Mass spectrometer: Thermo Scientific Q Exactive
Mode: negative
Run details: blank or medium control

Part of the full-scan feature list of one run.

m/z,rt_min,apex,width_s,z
91.030,18.38,4.8e4,10,-
85.974,18.38,3.5e4,49,-
279.233,18.38,2.4e4,8,-
171.077,18.38,2.0e4,4,-
100.040,18.38,2.0e4,22,-
105.954,18.40,5.5e4,42,-
80.917,18.40,2.2e4,11,-
168.066,18.41,2.2e4,32,-
106.986,18.42,6.7e4,44,-
106.025,18.42,5.4e4,39,-
106.024,18.43,4.9e4,46,-
127.996,18.45,2.0e4,5,-
339.927,18.46,1.2e5,45,-
303.997,18.46,6.6e4,56,-
201.025,18.46,6.3e4,5,-
117.004,18.47,3.7e4,14,-
155.046,18.47,2.2e4,11,-
158.082,18.47,2.0e4,11,-
299.259,18.47,2.0e4,11,-
279.233,18.47,2.0e4,11,-
87.003,18.48,4.3e4,40,-
86.997,18.48,4.2e4,43,-
358.938,18.48,2.9e4,34,-
227.129,18.48,2.4e4,7,-
183.037,18.49,1.3e5,49,-
105.955,18.49,5.0e4,16,-
244.897,18.49,3.2e4,52,-
381.974,18.49,2.9e4,25,-
225.149,18.49,2.0e4,10,-
234.150,18.50,2.0e4,5,-
91.030,18.51,5.1e4,3,-
125.900,18.51,2.1e4,4,-
88.048,18.51,2.0e4,5,-
114.934,18.53,8.8e4,38,-
118.927,18.53,4.2e4,47,-
130.095,18.53,2.2e4,34,-
141.020,18.54,8.3e4,6,-
96.985,18.54,6.6e4,88,-
115.921,18.54,6.5e4,32,-
103.015,18.55,6.6e4,51,-
146.021,18.55,2.6e4,57,-
119.050,18.55,2.3e4,12,-
357.938,18.56,1.5e5,50,-
99.926,18.56,9.0e4,47,-
279.960,18.56,6.5e4,54,-
316.921,18.56,4.6e4,33,-
135.895,18.56,3.0e4,52,-
162.914,18.56,2.9e4,34,-
303.001,18.56,2.1e4,4,-
127.015,18.56,2.1e4,11,-
184.098,18.56,2.0e4,5,-
117.929,18.58,1.7e5,46,-
442.915,18.59,3.5e4,47,-
177.055,18.59,2.2e4,7,-
196.903,18.59,2.0e4,17,-
136.892,18.61,8.2e4,45,-
201.906,18.61,3.7e4,36,-
380.905,18.61,3.4e4,95,-
108.022,18.61,2.2e4,24,-
123.036,18.61,2.1e4,7,-
139.076,18.61,2.0e4,5,-
154.940,18.62,7.6e4,29,-
338.931,18.62,3.4e4,50,-
147.024,18.62,3.2e4,24,-
161.935,18.63,2.9e4,42,-
85.974,18.63,2.6e4,6,-
231.943,18.64,1.4e5,42,-
304.086,18.64,1.0e5,37,-
165.020,18.64,9.0e4,28,-
240.059,18.64,3.0e4,98,-
125.900,18.64,2.6e4,11,-
180.033,18.64,2.1e4,2,-
121.041,18.64,2.1e4,18,-
169.050,18.64,2.0e4,8,-
383.934,18.65,2.8e4,43,-
297.280,18.65,2.4e4,19,-
120.057,18.65,2.4e4,22,-
217.144,18.65,2.1e4,7,-
140.964,18.67,3.6e4,6,-
119.050,18.67,2.4e4,19,-
356.941,18.68,4.2e4,42,-
125.061,18.68,2.1e4,8,-
117.004,18.69,3.7e4,10,-
277.144,18.69,2.3e4,6,-
359.934,18.72,2.0e4,17,-
197.129,18.73,2.3e4,37,-
180.033,18.73,2.1e4,14,-
165.041,18.74,1.3e5,33,-
165.067,18.74,2.1e4,14,-
187.134,18.75,2.6e4,86,-
241.108,18.76,2.1e4,5,-
243.124,18.76,2.0e4,5,-
357.175,18.76,2.0e4,4,-
143.916,18.77,3.4e4,45,-
208.098,18.77,2.2e4,16,-
307.968,18.77,2.1e4,35,-
329.183,18.78,2.5e4,10,-
305.160,18.78,2.2e4,25,-
149.009,18.78,2.1e4,6,-
197.082,18.79,3.0e4,23,-
340.926,18.79,2.3e4,35,-
159.939,18.80,8.3e4,51,-
94.951,18.80,6.2e4,29,-
119.061,18.80,3.9e4,31,-
289.087,18.80,2.1e4,7,-
243.160,18.80,2.0e4,27,-
130.059,18.80,2.0e4,11,-
165.020,18.81,9.4e4,13,-
117.004,18.81,4.5e4,12,-
167.144,18.81,2.2e4,39,-
221.031,18.82,2.4e4,4,-
229.144,18.82,2.2e4,50,-
141.020,18.83,9.3e4,14,-
623.573,18.84,2.5e4,8,-
193.090,18.84,2.1e4,20,-
91.030,18.85,6.2e4,62,-
92.025,18.85,4.2e4,25,-
134.036,18.85,2.7e4,4,-
165.021,18.86,7.8e4,4,-
217.012,18.86,2.3e4,28,-
302.928,18.89,3.4e4,97,-
243.124,18.89,2.2e4,58,-
120.045,18.89,2.0e4,5,-
282.252,18.90,2.7e4,65,-
169.050,18.90,2.2e4,8,-
249.161,18.90,2.1e4,31,-
432.369,18.92,2.5e4,21,-
223.134,18.92,2.0e4,16,-
298.156,18.95,2.3e4,15,-
234.098,18.95,2.0e4,6,-
383.934,18.96,2.2e4,5,-
195.077,18.96,2.0e4,23,-
117.004,18.98,3.8e4,12,-
280.957,18.99,2.1e4,8,-
119.061,19.00,3.6e4,14,-
231.124,19.00,1.9e4,10,-
165.041,19.01,1.2e5,12,-
357.149,19.01,2.5e4,79,-
236.105,19.01,2.2e4,15,-
257.925,19.01,2.2e4,24,-
168.066,19.01,2.0e4,16,-
165.020,19.02,9.0e4,8,-
107.036,19.02,2.8e4,14,-
225.149,19.02,2.8e4,58,-
177.056,19.02,2.1e4,4,-
120.045,19.03,2.0e4,8,-
141.030,19.03,2.0e4,4,-
158.082,19.04,2.2e4,36,-
137.072,19.06,2.0e4,10,-
105.960,19.07,2.2e4,18,-
158.956,19.08,2.0e4,3,-
257.240,19.09,6.1e4,50,-
119.061,19.10,3.0e4,4,-
231.124,19.10,2.0e4,5,-
155.082,19.11,2.1e4,24,-
130.095,19.13,2.1e4,47,-
119.060,19.14,2.8e4,7,-
167.952,19.14,2.1e4,7,-
105.019,19.15,2.0e4,12,-
201.025,19.16,7.5e4,42,-
217.144,19.16,2.7e4,16,-
100.040,19.16,2.5e4,57,-
255.196,19.16,2.5e4,80,-
329.183,19.16,2.0e4,18,-
119.077,19.17,1.5e5,9,-
155.064,19.17,6.2e4,19,-
95.010,19.17,4.9e4,16,-
120.057,19.17,3.4e4,27,-
236.096,19.17,2.2e4,35,-
432.369,19.17,2.2e4,5,-
183.139,19.17,2.0e4,6,-
144.965,19.18,2.0e4,5,-
140.964,19.19,3.8e4,4,-
94.951,19.20,4.1e4,7,-
119.061,19.20,3.6e4,7,-
109.030,19.20,2.1e4,12,-
234.098,19.20,2.0e4,8,-
243.160,19.22,2.4e4,27,-
129.031,19.22,2.2e4,20,-
184.098,19.22,2.0e4,28,-
119.077,19.23,1.7e5,10,-
156.912,19.24,2.2e4,24,-
111.056,19.25,2.1e4,16,-
117.004,19.27,4.4e4,11,-
158.082,19.27,2.2e4,13,-
313.165,19.27,2.1e4,6,-
180.991,19.27,2.0e4,10,-
155.065,19.29,3.7e4,4,-
134.025,19.29,2.7e4,73,-
108.022,19.29,1.9e4,6,-
154.940,19.30,5.9e4,20,-
119.061,19.30,3.6e4,4,-
107.036,19.30,3.2e4,10,-
147.066,19.30,2.1e4,15,-
126.031,19.30,2.1e4,4,-
118.993,19.31,1.6e5,28,-
165.041,19.31,1.1e5,8,-
165.020,19.31,1.0e5,16,-
295.155,19.31,2.0e4,12,-
165.067,19.33,2.1e4,19,-
